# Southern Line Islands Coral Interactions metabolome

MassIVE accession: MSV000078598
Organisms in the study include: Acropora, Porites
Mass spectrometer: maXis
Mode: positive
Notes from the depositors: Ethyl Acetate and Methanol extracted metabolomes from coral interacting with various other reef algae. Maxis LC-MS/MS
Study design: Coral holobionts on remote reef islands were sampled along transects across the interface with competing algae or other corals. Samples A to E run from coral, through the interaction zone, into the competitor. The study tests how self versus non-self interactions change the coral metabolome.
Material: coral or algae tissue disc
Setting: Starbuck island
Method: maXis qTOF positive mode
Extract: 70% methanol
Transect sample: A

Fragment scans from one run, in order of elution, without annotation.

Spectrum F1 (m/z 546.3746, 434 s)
(487.2798 100) / (104.1051 49) / (461.2581 27) / (462.2566 26) / (504.2717 20) / (184.0749 20) / (443.2330 19) / (341.3020 18) / (270.3078 14) / (479.2516 14) / (303.0677 13) / (375.1783 13) / (120.9667 13) / (488.2822 13) / (387.2504 13) / (450.2730 13) / (543.4622 13) / (58.0807 12) / (146.9824 12) / (321.1219 12) / (520.3059 12) / (149.0959 11)

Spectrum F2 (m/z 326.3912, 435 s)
(119.0851 100) / (136.9284 92) / (143.0845 84) / (180.1235 66) / (107.0838 65) / (183.0415 62) / (186.0047 61) / (155.9710 60) / (165.0683 60) / (308.2247 56) / (136.0289 54) / (175.9593 54) / (186.2208 54) / (211.1534 53) / (185.0233 52) / (192.9535 52) / (214.8512 52) / (297.9271 52) / (97.1038 49) / (135.1112 49) / (140.1122 49) / (98.9819 48)

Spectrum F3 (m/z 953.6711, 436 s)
(488.3103 100) / (489.3145 36) / (466.3258 32) / (490.3150 14) / (445.2692 11) / (467.3364 8) / (427.2586 5) / (448.3094 4)

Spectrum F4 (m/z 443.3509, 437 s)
(195.0982 100) / (192.9551 96) / (208.1390 87) / (300.9235 87) / (309.3019 87) / (311.0827 87) / (317.2138 87) / (155.1444 85) / (298.1643 85) / (311.9680 85) / (201.0082 83) / (205.0580 83) / (331.1605 81) / (165.0928 79) / (239.0472 79) / (294.1772 79) / (295.3151 79) / (401.2256 79) / (261.0945 75) / (367.0959 75) / (106.0524 72) / (203.1046 72)

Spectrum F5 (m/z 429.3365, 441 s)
(373.2021 100) / (397.1046 57) / (247.1284 46) / (371.2379 45) / (264.0995 43) / (195.1336 42) / (273.2042 42) / (410.4485 41) / (236.1702 40) / (240.9226 40) / (256.0114 40) / (408.0022 39) / (427.2829 38) / (192.0045 37) / (157.9829 36) / (193.1314 36) / (284.1785 36) / (233.1335 35) / (251.1432 35) / (122.0652 34) / (161.0547 34) / (208.1354 34)

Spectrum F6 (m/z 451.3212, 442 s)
(433.2871 100) / (332.1902 74) / (251.1630 50) / (147.0411 47) / (333.2069 44) / (269.1253 36) / (415.2681 36) / (133.0755 34) / (149.1342 34) / (118.9733 32) / (218.0596 32) / (121.0206 31) / (149.0929 31) / (284.1737 31) / (357.2116 31) / (123.0454 30) / (235.0912 30) / (415.2137 30) / (152.1364 30) / (239.0970 30) / (275.1649 30) / (278.1311 30)

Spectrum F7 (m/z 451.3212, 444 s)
(433.2953 100) / (204.1066 75) / (416.2830 72) / (147.0454 69) / (415.2898 58) / (445.2478 50) / (155.1068 49) / (109.0981 48) / (307.1661 47) / (194.1065 46) / (185.0852 45) / (405.2297 43) / (151.1147 41) / (284.6866 41) / (248.0306 41) / (166.0590 40) / (267.1197 40) / (295.1742 40) / (301.1437 40) / (321.9738 40) / (175.1098 39) / (237.1467 39)

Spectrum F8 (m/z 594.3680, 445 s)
(104.1059 100) / (309.2008 58) / (489.2743 19) / (197.0541 19) / (463.0870 17) / (591.3876 17) / (513.2247 16) / (310.2028 16) / (592.3367 16) / (366.1534 15) / (497.2867 15) / (195.1004 14) / (178.1145 14) / (451.7683 14) / (549.2997 13) / (509.3040 13) / (156.0501 13) / (514.3653 12) / (552.3787 12) / (181.0864 12) / (228.0982 12) / (417.0331 12)

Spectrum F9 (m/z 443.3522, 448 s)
(355.2191 100) / (104.1018 97) / (333.4097 73) / (381.2126 67) / (162.9475 66) / (277.1074 65) / (412.1144 65) / (219.0049 63) / (162.1279 62) / (199.1471 62) / (307.1911 62) / (395.2359 59) / (149.9989 56) / (185.1180 56) / (253.1192 56) / (314.7370 56) / (179.1390 54) / (208.1304 52) / (302.1848 52) / (326.3318 52) / (352.6841 52) / (385.3000 52)

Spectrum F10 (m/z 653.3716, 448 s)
(635.3448 100) / (575.3126 58) / (594.3248 54) / (376.2407 54) / (549.3403 49) / (550.1835 43) / (560.9117 41) / (610.1952 40) / (628.2277 38) / (549.1727 37) / (463.2509 37) / (593.3336 37) / (596.2829 37) / (135.1204 36) / (474.7680 36) / (478.2090 36) / (121.1043 35) / (639.4318 35) / (292.1970 35) / (513.3198 34) / (173.1404 33) / (443.0129 33)

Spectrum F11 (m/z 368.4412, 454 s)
(256.3002 100) / (254.2843 61) / (291.1603 41) / (109.1003 34) / (139.1103 34) / (166.1260 34) / (223.0053 34) / (183.9770 32) / (148.1066 30) / (176.1032 30) / (177.1599 29) / (157.1713 28) / (212.1260 28) / (255.2872 28) / (151.1492 27) / (121.0977 26) / (292.1766 26) / (309.2808 26) / (112.0754 25) / (217.1620 25) / (124.0815 24) / (225.1923 24)

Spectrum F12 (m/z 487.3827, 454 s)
(367.1959 100) / (368.1918 25) / (381.2010 24) / (263.2051 22) / (323.3186 22) / (435.6872 21) / (347.2035 21) / (300.1297 19) / (148.0648 19) / (240.1855 19) / (341.1809 19) / (274.1533 18) / (398.1893 18) / (459.2158 18) / (233.1129 18) / (193.0822 17) / (198.0784 17) / (205.1206 17) / (249.9279 17) / (350.8624 17) / (246.1476 17) / (258.1279 17)

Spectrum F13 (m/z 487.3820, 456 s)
(367.1901 100) / (341.1818 78) / (217.2001 68) / (377.2437 68) / (403.1469 66) / (209.0789 64) / (361.1897 64) / (360.1805 63) / (140.1451 62) / (249.1796 61) / (302.2045 59) / (323.1898 58) / (419.1789 58) / (309.1898 57) / (91.0563 55) / (351.1980 55) / (385.2219 55) / (157.0965 54) / (349.1458 54) / (375.3095 54) / (398.9999 54) / (400.1935 54)

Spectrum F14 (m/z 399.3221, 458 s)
(109.0979 100) / (205.1917 72) / (107.0885 64) / (99.0809 58) / (191.1069 57) / (278.1884 52) / (224.0735 51) / (397.3356 51) / (139.0046 50) / (308.1964 50) / (396.4474 50) / (119.0823 49) / (161.0955 49) / (250.0600 48) / (90.1279 47) / (102.9535 47) / (157.0914 47) / (195.0868 46) / (250.1922 46) / (286.3190 46) / (109.0659 44) / (321.7778 44)

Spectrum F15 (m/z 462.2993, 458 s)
(341.1829 100) / (142.0458 95) / (402.2585 95) / (221.0863 89) / (133.0668 87) / (290.1683 79) / (180.0538 76) / (197.0181 76) / (336.1955 76) / (237.1444 74) / (403.3169 74) / (175.0758 73) / (208.1359 73) / (223.0884 73) / (230.1201 73) / (91.0562 71) / (331.2325 71) / (349.1753 71) / (249.1072 69) / (350.1579 69) / (391.1863 69) / (206.1107 68)

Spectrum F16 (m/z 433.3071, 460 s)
(311.0367 100) / (154.9831 93) / (374.2035 85) / (235.1333 83) / (193.0821 81) / (277.1338 81) / (168.0581 80) / (224.9801 80) / (301.1546 80) / (122.0655 78) / (157.0864 78) / (161.1334 76) / (324.1852 76) / (403.2838 76) / (333.1299 74) / (343.1984 74) / (431.3730 74) / (189.1393 72) / (277.1818 72) / (377.3518 70) / (431.0712 70) / (431.1911 69)

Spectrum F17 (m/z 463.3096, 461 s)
(461.3493 100) / (312.3189 83) / (333.2857 74) / (197.0204 72) / (123.0812 64) / (139.0373 63) / (211.0084 62) / (314.2001 60) / (137.0543 58) / (305.2611 58) / (257.9581 56) / (351.3056 56) / (292.1319 55) / (333.2275 54) / (208.0898 53) / (221.1186 53) / (367.9383 53) / (461.1065 53) / (209.1116 50) / (280.1968 50) / (281.1338 50) / (293.2113 50)

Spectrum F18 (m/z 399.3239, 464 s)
(137.0581 100) / (263.2113 71) / (133.0966 65) / (123.0768 61) / (236.1798 61) / (268.1130 57) / (169.0994 56) / (113.0488 55) / (195.1368 55) / (251.0333 55) / (265.1004 55) / (334.9266 55) / (188.9120 53) / (281.2073 53) / (202.0901 52) / (154.1318 51) / (213.0749 51) / (222.2033 49) / (256.3050 49) / (318.1853 49) / (119.0822 48) / (147.0733 48)

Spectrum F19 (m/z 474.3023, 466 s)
(238.1428 100) / (202.1222 57) / (414.2561 51) / (416.2542 42) / (175.1075 38) / (220.1353 36) / (133.1013 35) / (153.0593 35) / (127.1105 34) / (413.2223 34) / (454.3452 33) / (166.1312 33) / (353.1440 32) / (179.0405 31) / (233.1251 31) / (285.1666 31) / (332.9048 31) / (347.2146 31) / (459.3011 31) / (471.4649 31) / (456.2989 30) / (166.0799 29)

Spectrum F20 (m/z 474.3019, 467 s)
(238.1440 100) / (202.1222 91) / (414.2594 83) / (175.1103 71) / (165.0864 66) / (362.1585 66) / (146.1084 64) / (339.1756 63) / (191.0762 51) / (181.1206 50) / (302.1310 50) / (149.0323 48) / (122.0036 46) / (139.0770 46) / (297.1536 45) / (415.2613 44) / (140.0693 43) / (254.1676 43) / (363.2607 43) / (182.0969 42) / (197.0204 42) / (221.0443 41)

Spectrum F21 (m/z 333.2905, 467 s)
(224.1287 100) / (152.1066 14) / (224.1576 7) / (297.7921 7) / (56.0806 7) / (136.1106 7) / (183.1162 7) / (201.1429 7) / (277.1397 7) / (209.1071 6) / (215.1043 6) / (133.1032 6) / (219.0661 6) / (190.0816 6) / (97.0603 6) / (125.0006 6) / (210.9734 6) / (180.0374 6) / (284.9473 6) / (109.0677 6) / (121.0995 6) / (147.0465 6)

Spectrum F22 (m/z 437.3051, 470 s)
(403.2830 100) / (133.0416 31) / (325.1499 28) / (85.9894 28) / (289.7457 28) / (333.2534 27) / (285.1766 27) / (149.1299 25) / (253.1445 25) / (349.1888 25) / (143.9260 24) / (277.1385 24) / (336.1117 24) / (375.3247 24) / (211.1243 23) / (109.0950 23) / (122.1029 23) / (374.2997 23) / (248.1501 22) / (319.2159 22) / (379.2758 22) / (401.2133 22)

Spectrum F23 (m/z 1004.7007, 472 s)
(374.3043 100) / (375.3025 20) / (377.2621 19) / (376.3176 17) / (373.2079 16) / (375.2370 16) / (374.2227 16) / (653.3511 15) / (371.1872 13) / (377.1841 11) / (377.3198 11) / (243.7831 10) / (653.3878 9) / (909.9272 9) / (1003.0263 9) / (121.1020 9) / (378.1913 8) / (674.3152 8) / (504.2688 8) / (458.1669 8) / (481.3084 7) / (349.2089 7)

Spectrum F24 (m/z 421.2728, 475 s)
(153.0540 100) / (419.2719 85) / (171.0660 78) / (172.0653 48) / (125.0594 42) / (343.1891 42) / (419.1628 41) / (309.1294 36) / (361.2397 35) / (361.2000 34) / (107.0499 31) / (155.0591 30) / (135.0391 29) / (154.0558 29) / (363.2354 28) / (155.0898 27) / (173.0697 27) / (235.1658 27) / (229.0799 27) / (249.1051 26) / (405.1782 26) / (149.0206 26)

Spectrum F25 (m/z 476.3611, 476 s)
(343.1965 100) / (361.2039 34) / (344.1907 22) / (362.2099 21) / (221.1485 14) / (345.2035 14) / (461.3188 14) / (474.3341 13) / (473.2810 12) / (387.2248 11) / (474.2722 11) / (305.2457 11) / (294.8433 10) / (259.2057 10) / (235.1758 10) / (299.2409 10) / (123.0770 10) / (133.0988 10) / (335.2696 10) / (277.1738 9) / (163.1458 9) / (111.0790 9)

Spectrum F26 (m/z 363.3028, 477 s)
(179.1432 100) / (343.1940 56) / (123.0806 51) / (150.9780 48) / (180.1425 35) / (132.9957 33) / (99.0790 27) / (140.9829 25) / (170.9960 24) / (188.0024 24) / (135.1181 24) / (96.0886 22) / (325.2112 22) / (137.1356 22) / (233.1525 22) / (142.9876 21) / (183.1061 21) / (154.9585 21) / (162.1153 21) / (119.9222 21) / (214.0176 21) / (164.0088 20)

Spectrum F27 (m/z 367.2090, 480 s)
(165.1332 100) / (237.0828 77) / (361.2041 77) / (343.1862 76) / (229.0612 57) / (345.2350 56) / (121.1040 55) / (327.2183 55) / (200.1057 54) / (365.2135 54) / (110.9780 53) / (129.0700 53) / (169.0036 53) / (119.0843 52) / (149.0981 52) / (197.0508 52) / (328.2225 52) / (109.0678 49) / (125.1009 49) / (293.2249 49) / (349.1584 49) / (156.0452 48)

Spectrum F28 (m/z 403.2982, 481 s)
(401.3018 100) / (403.2928 61) / (343.1892 57) / (361.2031 41) / (345.2408 38) / (372.2633 35) / (249.1075 35) / (317.2173 33) / (277.1389 32) / (335.2186 27) / (353.1217 27) / (186.1241 26) / (199.1531 26) / (217.1973 26) / (265.1527 25) / (273.1196 25) / (282.1331 25) / (149.1349 24) / (177.0991 24) / (191.0686 24) / (233.1130 24) / (387.2365 24)

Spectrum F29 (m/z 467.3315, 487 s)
(140.9958 100) / (197.0187 48) / (465.3091 40) / (299.1992 35) / (184.0795 35) / (411.2620 35) / (127.0745 33) / (235.1166 33) / (251.1627 32) / (391.2177 32) / (388.2257 31) / (435.1843 30) / (54.9168 29) / (163.0719 29) / (291.1465 29) / (318.1996 29) / (117.1011 28) / (237.1141 28) / (123.0781 28) / (130.8991 28) / (157.0789 28) / (221.1543 28)

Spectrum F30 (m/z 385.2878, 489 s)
(95.0880 100) / (176.1123 93) / (119.0888 91) / (247.1226 89) / (326.1734 89) / (361.2083 88) / (96.0534 86) / (383.2942 86) / (190.9969 84) / (289.1462 84) / (319.2265 84) / (193.0627 80) / (165.1602 79) / (293.6786 79) / (156.1100 77) / (183.0574 77) / (218.0368 77) / (135.1157 75) / (247.1633 75) / (158.1534 73) / (191.1784 73) / (233.1188 73)
